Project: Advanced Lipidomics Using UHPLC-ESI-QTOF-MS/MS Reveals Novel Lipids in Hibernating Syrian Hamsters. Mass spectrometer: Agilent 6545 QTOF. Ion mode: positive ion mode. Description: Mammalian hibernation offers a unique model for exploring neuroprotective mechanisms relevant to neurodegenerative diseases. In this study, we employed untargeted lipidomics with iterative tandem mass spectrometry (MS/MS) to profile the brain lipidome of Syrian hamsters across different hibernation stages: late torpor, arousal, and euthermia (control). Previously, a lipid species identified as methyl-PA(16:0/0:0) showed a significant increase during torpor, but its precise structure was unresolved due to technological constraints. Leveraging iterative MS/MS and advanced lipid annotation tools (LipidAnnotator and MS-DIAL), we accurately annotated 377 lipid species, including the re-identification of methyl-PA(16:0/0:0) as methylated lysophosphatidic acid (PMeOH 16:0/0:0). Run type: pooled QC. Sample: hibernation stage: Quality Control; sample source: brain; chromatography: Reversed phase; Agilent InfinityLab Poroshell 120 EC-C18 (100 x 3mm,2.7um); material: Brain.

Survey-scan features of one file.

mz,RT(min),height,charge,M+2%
444.379,8.61,2.8e3,-,-
890.655,8.61,2.6e3,1,-
493.422,8.61,1.1e3,-,-
250.142,8.61,8.2e2,-,-
170.154,8.65,4.6e3,-,-
887.561,8.65,3.9e3,1,20
120.091,8.65,1.8e3,-,-
102.092,8.65,9.7e2,-,-
860.540,8.66,5.3e3,1,-
882.522,8.66,2.7e3,1,-
815.562,8.66,2.2e3,-,-
909.543,8.66,1.8e3,1,-
904.503,8.66,1.8e3,1,-
391.350,8.66,1.0e3,-,-
865.579,8.66,9.9e2,-,-
986.505,8.66,8.0e2,-,-
130.159,8.68,4.8e3,-,-
754.538,8.68,2.0e3,1,-
254.138,8.68,9.4e2,-,-
824.626,8.70,4.1e3,1,18
156.138,8.70,3.9e3,-,-
812.661,8.70,2.1e3,1,-
794.650,8.70,1.3e3,1,-
930.604,8.70,1.2e3,1,-
936.580,8.70,7.7e2,-,-
704.522,8.71,1.4e3,1,-
631.565,8.71,1.0e3,-,-
162.113,8.71,8.6e2,-,-
178.130,8.71,8.0e2,-,-
778.631,8.71,7.6e2,-,-
798.655,8.73,1.1e3,1,-
558.427,8.73,9.2e2,-,-
780.631,8.73,8.8e2,-,-
876.466,8.73,8.0e2,-,-
830.638,8.75,6.5e3,1,-
900.509,8.75,3.7e3,1,20
758.650,8.75,2.3e3,1,-
740.555,8.75,1.2e3,1,-
112.112,8.75,9.8e2,-,-
903.487,8.75,9.2e2,-,-
